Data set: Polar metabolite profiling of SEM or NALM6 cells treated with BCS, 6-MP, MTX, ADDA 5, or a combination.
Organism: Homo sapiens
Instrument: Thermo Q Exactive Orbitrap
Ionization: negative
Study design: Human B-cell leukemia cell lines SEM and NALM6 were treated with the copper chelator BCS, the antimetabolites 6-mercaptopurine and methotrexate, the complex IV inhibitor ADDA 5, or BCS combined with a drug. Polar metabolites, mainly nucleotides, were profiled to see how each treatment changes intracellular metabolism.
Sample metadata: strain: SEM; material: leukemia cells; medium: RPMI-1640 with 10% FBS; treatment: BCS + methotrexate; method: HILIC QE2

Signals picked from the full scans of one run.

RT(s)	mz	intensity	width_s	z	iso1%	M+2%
572	231.051	5.8e5	9	-	-	-
572	197.008	3.7e5	4	-	-	-
572	293.051	3.4e5	30	-	-	-
572	477.070	3.3e5	6	-	-	-
572	383.977	3.2e5	15	-	-	-
572	379.089	2.9e5	20	-	-	-
572	377.073	2.2e5	6	-	-	-
572	338.092	2.1e5	10	-	-	-
572	222.044	2.1e5	4	-	-	-
572	248.041	2.1e5	27	-	-	-
572	490.084	1.8e5	12	-	-	-
572	388.088	1.6e5	4	-	-	-
572	458.060	1.6e5	4	-	-	-
572	411.103	1.5e5	4	-	-	-
572	339.077	1.4e5	4	-	-	-
572	589.099	1.4e5	4	-	-	-
573	273.073	2.3e5	12	-	-	-
574	392.052	5.3e5	12	-	-	-
574	382.984	4.7e5	19	-	-	-
574	262.057	4.5e5	12	-	-	-
574	338.073	3.6e5	15	-	-	-
574	295.067	3.6e5	6	-	-	-
574	574.035	3.1e5	10	-	-	-
574	245.039	3.1e5	15	-	-	-
574	410.103	3.0e5	28	-	-	-
574	324.066	2.9e5	27	-	-	-
574	118.016	2.6e5	19	-	-	-
574	390.998	1.8e5	9	-	-	-
574	345.047	1.6e5	4	-	-	-
574	344.048	1.6e5	10	-	-	-
574	451.091	1.5e5	4	-	-	-
574	250.093	1.5e5	7	-	-	-
574	259.977	1.5e5	7	-	-	-
574	273.062	1.4e5	4	-	-	-
574	309.047	1.4e5	4	-	-	-
575	317.032	4.0e5	16	-	-	-
575	249.062	6.4e5	13	-	-	-
575	489.070	4.1e5	12	-	-	-
575	170.010	3.5e5	18	-	-	-
575	389.084	3.1e5	9	-	-	-
575	259.057	2.0e5	10	-	-	-
575	288.084	1.7e5	7	-	-	-
575	435.060	1.5e5	4	-	-	-
575	227.068	1.5e5	6	-	-	-
575	427.073	1.5e5	4	-	-	-
575	233.031	1.5e5	4	-	-	-
575	384.078	1.3e5	4	-	-	-
577	534.123	1.2e6	15	1	18	9
577	573.032	7.9e5	16	-	-	-
577	319.079	7.7e5	15	1	19	-
577	344.060	6.0e5	11	-	-	-
577	154.016	3.8e5	39	-	-	-
577	408.060	3.0e5	11	-	-	-
577	86.025	2.6e5	44	-	-	-
577	160.026	2.6e5	35	-	-	-
577	140.037	1.8e5	15	-	-	-
577	419.068	1.4e5	6	-	-	-
577	232.083	1.4e5	11	-	-	-
578	130.024	1.3e6	16	-	-	-
578	78.959	8.9e5	6	-	-	-
578	104.036	8.1e5	15	-	-	-
578	88.004	4.0e5	201	-	-	-
578	287.041	3.8e5	12	1	6	-
578	208.047	3.4e5	12	-	-	-
578	206.031	3.2e5	25	-	-	-
578	131.025	2.5e5	12	-	-	-
578	361.100	2.2e5	7	-	-	-
578	568.130	2.2e5	12	-	-	-
578	142.016	2.0e5	20	-	-	-
578	127.053	2.0e5	31	-	-	-
578	311.015	1.8e5	13	-	-	-
578	909.220	1.7e5	10	-	-	-
578	290.052	1.6e5	9	-	-	-
578	230.079	1.5e5	10	-	-	-
578	375.105	1.4e5	4	-	-	-
578	305.061	1.4e5	3	-	-	-
578	575.036	1.4e5	4	-	-	-
578	137.026	1.4e5	16	-	-	-
579	589.026	3.8e5	13	1	27	-
579	152.061	1.5e6	12	-	-	-
579	169.993	1.3e6	25	-	-	-
579	168.029	9.7e5	13	-	-	-
579	550.118	9.2e5	13	1	20	-
579	74.025	7.1e5	13	-	-	-
579	315.081	3.9e5	8	1	18	-
579	319.048	1.6e5	19	-	-	-
579	122.026	1.5e5	34	-	-	-
579	688.214	1.4e5	9	-	-	-
581	329.112	7.1e5	8	1	14	-
581	262.018	4.8e5	12	-	-	-
581	505.144	1.8e5	10	1	18	-
581	146.054	7.4e5	9	-	-	-
581	103.004	6.3e5	75	-	-	-
581	358.091	4.5e5	12	-	-	-
581	146.095	4.1e5	7	-	-	-
581	405.068	4.0e5	23	-	-	-
581	108.043	2.5e5	10	-	-	-
581	321.083	2.3e5	29	-	-	-
581	337.041	2.2e5	23	-	-	-
581	333.047	1.8e5	13	-	-	-
